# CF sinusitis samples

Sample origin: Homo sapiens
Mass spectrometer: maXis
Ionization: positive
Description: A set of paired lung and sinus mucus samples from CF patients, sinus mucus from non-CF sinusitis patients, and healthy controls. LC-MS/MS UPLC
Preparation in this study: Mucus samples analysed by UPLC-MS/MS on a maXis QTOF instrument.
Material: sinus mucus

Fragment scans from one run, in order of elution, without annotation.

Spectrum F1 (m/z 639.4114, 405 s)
dominant | 639.4113
intermediate | 158.0918; 184.0732; 321.1514; 362.1685; 371.9140; 414.8445; 428.8565; 450.2221; 472.1027; 480.7646; 480.7996; 517.2539; 523.8015; 532.7900; 536.0520; 545.8047; 547.2051; 559.1176; 564.7174; 577.7217; 621.1641

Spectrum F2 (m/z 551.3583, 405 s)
dominant | 551.3615
intermediate | 113.0610; 117.0916; 147.0992; 182.0026; 258.0474; 287.0254; 342.3105; 362.1685; 378.8352; 393.8837; 410.8574; 413.1640; 421.9645; 445.9881; 450.9910; 461.2650; 462.2679; 463.2896; 493.0210; 496.8065; 506.2910

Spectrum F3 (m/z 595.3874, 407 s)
dominant | 595.3876
intermediate | 104.1140; 125.0017; 200.0475; 216.9825; 237.1117; 251.0808; 257.1306; 292.2380; 360.8857; 384.8788; 391.3520; 409.1044; 438.1799; 441.8536; 465.2389; 474.8006; 480.0667; 502.8056; 502.8399; 520.0005; 541.2854

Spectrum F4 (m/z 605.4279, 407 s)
dominant | 605.4287
intermediate | 137.0637; 226.9535; 283.9352; 319.2142; 333.0725; 406.8252; 417.2620; 510.8240; 512.5077; 538.7833; 540.9984
minor | 115.0717; 192.9616; 239.0894; 341.1626; 350.8915; 404.8366; 465.2307; 482.3063; 514.7991; 562.3242

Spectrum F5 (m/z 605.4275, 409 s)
dominant | 605.4270
intermediate | 133.0877; 184.0759; 187.1561; 192.1359; 220.9257; 229.9224; 240.9116; 305.1356; 355.8786; 378.2228; 380.3513; 402.8608; 423.2369; 429.8916; 447.7762; 503.2639; 504.8904; 516.8014; 521.7538; 528.4532; 566.7813

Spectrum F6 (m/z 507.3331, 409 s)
dominant | 507.3343
intermediate | 123.1153; 233.1111; 241.9197; 271.1249; 272.9631; 310.9233; 315.1911; 334.8655; 336.8825; 353.2329; 356.1865; 356.8591; 370.8942; 374.8598; 376.0205; 379.0909; 381.1824; 400.8421; 403.4643; 407.2307; 410.2605

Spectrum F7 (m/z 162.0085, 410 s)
dominant | 88.9515; 97.9592; 98.9387; 106.0644; 114.9949; 134.0960; 134.9493; 135.1045; 140.0270; 142.9839; 147.0896; 149.1216; 152.9510
intermediate | 98.0400; 101.9545; 107.0691; 146.9014

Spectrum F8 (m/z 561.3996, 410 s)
dominant | 561.4037
intermediate | 158.0968; 184.0774; 211.1444; 262.1396; 270.3124; 288.9370; 301.1472; 304.2323; 337.1127; 388.8991; 414.2691; 442.8038; 447.8351; 455.8517; 466.8348; 484.7877; 489.2984; 501.8006; 507.4964; 551.7583; 558.0498

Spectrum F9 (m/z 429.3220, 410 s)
dominant | 429.3223
intermediate | 174.1520; 261.1400; 294.9034; 312.9127; 330.9221
minor | 105.0727; 156.1384; 188.9218; 206.9290; 216.9825; 224.9223; 280.9417; 281.1452; 282.8764; 294.7064; 310.9116; 320.9018; 321.0302; 345.9914; 406.0989; 414.0869

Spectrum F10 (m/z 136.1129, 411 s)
dominant | 115.9744; 116.9310; 121.0888; 124.9759; 136.1151
intermediate | 88.9518; 104.0084; 106.0685; 107.0485; 119.0726; 120.0792; 132.0199; 133.9524; 133.9787; 134.0977
minor | 127.1447

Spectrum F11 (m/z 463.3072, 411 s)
dominant | 463.3049
intermediate | 294.8943; 301.1161; 320.2034; 325.2302; 335.1497; 341.8945; 360.2055; 361.2412; 362.8165; 366.8611; 368.8804; 369.9859; 381.0853; 384.8983; 386.8883; 389.8416; 394.8362; 401.1689; 427.8473; 441.1636; 450.8684

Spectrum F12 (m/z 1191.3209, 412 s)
dominant | 270.3175
intermediate | 180.8472; 271.3233; 922.0200; 1042.9410; 1070.0057
minor | 177.1250; 272.9500; 273.8286; 479.5785; 922.1613; 923.0317; 1047.5157; 1079.9043

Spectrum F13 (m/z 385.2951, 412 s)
dominant | 385.2953
intermediate | 114.0918; 122.0620; 158.9236; 192.9588; 206.8804; 214.9352; 216.1361; 243.9763; 256.9488; 292.9120; 294.8636; 303.1225; 309.0696; 314.8555; 325.3450; 339.2281; 349.1341; 350.9325; 351.8652; 377.1018; 383.2758

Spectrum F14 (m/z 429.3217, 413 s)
dominant | 429.3211
intermediate | 109.1051; 132.1045; 136.9263; 140.9163; 174.1498; 208.0069; 212.9644; 240.1031; 250.9326; 270.8824; 284.8380; 297.2821; 317.2083; 324.3340; 329.1026; 339.2255; 339.8625; 345.8545; 353.3376; 370.8784; 376.2791

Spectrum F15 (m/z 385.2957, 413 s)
dominant | 385.2964
intermediate | 99.0416; 101.0582; 140.0105; 217.1027; 243.0664; 252.8689; 266.8945; 269.1198; 280.9617; 285.1773; 286.9007; 290.9024; 297.1165; 299.9845; 315.0781; 318.8907; 321.9258; 325.3845; 339.1438; 339.8662; 341.1552

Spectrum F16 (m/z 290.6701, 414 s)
dominant | 104.1038; 131.0020; 133.1015; 141.9885; 149.0342; 175.0360; 184.0748; 185.0736; 192.9571; 215.9050; 224.9179; 227.9593; 239.9272; 240.1153; 240.9579; 252.8214; 256.9264; 257.0062; 260.9198; 262.0204; 268.9533; 270.9087

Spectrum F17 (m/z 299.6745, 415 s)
dominant | 104.1126; 112.9869; 184.0732; 230.9331
intermediate | 133.1037; 139.0326; 168.1590; 169.0479; 173.1323; 174.0789; 180.9623; 182.9920; 186.9220; 192.9520; 203.0992; 223.1201; 231.9457; 232.9318; 236.9895; 239.9272; 242.9268; 243.9111

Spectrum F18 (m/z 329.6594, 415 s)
dominant | 104.1070; 184.0746; 185.0844; 186.0116; 204.9412; 208.0097; 224.1022; 225.9083; 245.9262; 266.9108; 270.0413; 271.3150; 287.9129; 288.9370; 289.1569; 290.6893; 296.0611; 297.9095; 306.9181; 308.9122; 316.0715; 323.2386

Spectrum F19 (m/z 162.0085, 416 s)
dominant | 84.9601; 97.9606; 101.9545; 104.0064; 116.9334; 117.0722; 122.0167; 124.9728; 124.9928; 131.0589; 133.9847; 134.9516; 135.1065; 135.8409; 138.9622; 145.0810; 158.9563; 159.9716
intermediate | 106.0644; 125.0106

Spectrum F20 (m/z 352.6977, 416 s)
dominant | 111.0637; 183.0297; 185.0763; 209.0531; 223.7925; 227.0615; 240.9209; 248.9443; 260.9070; 270.9162; 274.8934; 283.1577; 285.8701; 291.1673; 295.2806; 297.8889; 299.9121; 304.8957; 307.9406; 310.9092; 330.9286; 338.3416

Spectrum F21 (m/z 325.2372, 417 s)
dominant | 186.2236; 290.9058
intermediate | 139.0302; 157.0949; 184.2001; 187.2269; 194.0468; 213.0777; 224.9104; 235.0507; 245.8825; 252.9385; 254.9159; 255.0319; 262.9297; 267.8871; 276.9066; 288.9674; 293.2152; 295.1199; 312.1739; 322.9301

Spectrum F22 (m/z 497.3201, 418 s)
dominant | 153.0183; 184.0759; 302.1497; 336.8972; 346.8545; 374.2974; 374.8482; 390.8696; 395.8135; 421.7805; 424.8352; 431.8167; 437.2597; 443.8304; 445.8494; 447.3593; 448.8127; 452.9542; 454.8113; 475.1602; 476.1155; 497.3211

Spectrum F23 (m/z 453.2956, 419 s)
dominant | 453.2985
intermediate | 133.0877; 166.0930; 177.1144; 223.9653; 309.9134; 312.8564; 320.8840; 330.9113; 349.8633; 372.8895; 377.0555; 385.1834; 385.9924; 388.9014; 395.8542; 405.3173; 405.7902; 406.4640; 410.1154; 426.3214; 433.2073

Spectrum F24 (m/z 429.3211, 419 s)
dominant | 429.3186
intermediate | 104.1059; 154.9347; 190.9625; 225.0775; 240.0351; 250.8948; 255.7666; 272.9336; 274.9000; 277.1881; 292.9093; 294.9053; 311.2939; 315.1452; 322.2151; 337.1748; 344.8300; 356.3706; 359.2354; 385.2147; 395.8492

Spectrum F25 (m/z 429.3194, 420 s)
dominant | 311.2960; 429.3217
intermediate | 135.0788; 197.0861; 212.9441; 235.1300; 268.9011; 278.8939; 296.9142; 298.2909; 312.9000; 314.9226; 315.6718; 323.2019; 323.2413; 328.8906; 335.8058; 341.8503; 344.9520; 349.8745; 372.8434; 397.8474

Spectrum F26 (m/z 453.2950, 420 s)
dominant | 388.8991; 453.2962
intermediate | 146.9786; 188.9191; 212.1694; 218.0127; 254.2252; 338.8726; 343.8624; 361.4001; 368.8575; 368.8881; 371.2656; 385.2811; 388.3498; 396.3562; 400.3721; 405.1730; 406.4921; 414.8607; 442.2721; 450.3108

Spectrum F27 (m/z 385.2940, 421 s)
dominant | 385.2909
intermediate | 162.9429; 163.0141; 172.9621; 173.0799; 188.9191; 207.0665; 216.9239; 242.9019; 250.8695; 262.1654; 278.8588; 281.8464; 289.9087; 290.8923; 299.8949; 300.8917; 303.8714; 314.8961; 320.8626; 337.2077; 354.8731

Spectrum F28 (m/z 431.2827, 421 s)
dominant | 311.2949; 339.2244; 429.3224; 431.2868
intermediate | 144.0783; 223.0904; 226.9595; 294.9046; 312.2975; 312.3251; 312.9000; 313.9028; 314.8838; 324.1400; 331.2221; 352.9150; 355.0268; 364.8702; 372.8895; 374.0972; 405.2051; 428.7658

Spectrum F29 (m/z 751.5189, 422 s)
dominant | 751.5250
intermediate | 129.0526; 177.1064; 184.0797; 298.1741; 302.1877; 323.1840; 361.2715; 362.2973; 434.7745; 548.7239; 562.7469; 570.2169; 576.7606; 583.2359; 608.7618; 622.7226; 625.7359; 658.7334; 717.4352; 727.9644; 748.9913

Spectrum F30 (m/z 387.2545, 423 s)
dominant | 133.0831; 164.0856; 177.0985; 205.7712; 237.0290; 269.9268; 272.8842; 273.2625; 282.9166; 293.8597; 316.9319; 324.3407; 328.8834; 329.8875; 334.8837; 335.1060; 336.8899; 344.8781; 346.9101; 362.2480; 385.1783; 385.2953
